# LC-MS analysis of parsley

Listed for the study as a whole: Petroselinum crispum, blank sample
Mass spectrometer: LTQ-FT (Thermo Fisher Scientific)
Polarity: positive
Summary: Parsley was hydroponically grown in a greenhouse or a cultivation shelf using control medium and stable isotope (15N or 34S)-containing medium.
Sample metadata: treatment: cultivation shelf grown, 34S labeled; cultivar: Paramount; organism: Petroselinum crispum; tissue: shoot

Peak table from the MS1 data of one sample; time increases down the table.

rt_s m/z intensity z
3387 612.644 1.3e5 -
3387 1118.007 1.2e5 -
3387 398.105 6.9e4 -
3390 792.195 1.7e5 -
3390 618.179 1.4e5 -
3390 598.105 1.0e5 -
3390 1136.739 9.7e4 -
3390 395.057 6.1e4 -
3390 395.035 5.3e4 -
3392 542.138 1.4e5 -
3392 1201.269 1.4e5 -
3392 1140.259 6.9e4 -
3392 559.023 6.2e4 -
3395 581.126 2.0e5 1
3395 772.178 7.4e4 -
3397 480.493 6.6e4 -
3400 1155.230 1.6e5 1
3400 1139.261 1.5e5 -
3400 1171.203 1.1e5 -
3400 578.620 8.3e4 -
3403 857.185 1.3e5 2
3403 1189.416 1.2e5 -
3403 673.418 5.8e4 -
3403 319.562 4.4e4 -
3405 613.064 9.8e4 -
3405 612.060 6.3e4 -
3405 519.113 2.2e4 -
3409 721.197 1.1e5 -
3413 663.303 1.8e5 1
3413 1031.280 5.9e4 1
3417 1048.304 6.8e4 -
3417 495.126 2.0e4 -
3421 589.155 1.3e5 -
3421 751.207 7.2e4 1
3421 682.168 3.1e4 -
3426 801.223 1.0e5 -
3426 425.108 4.0e4 -
3430 507.222 3.6e4 -
3435 659.271 4.1e4 -
3435 831.229 2.4e4 -
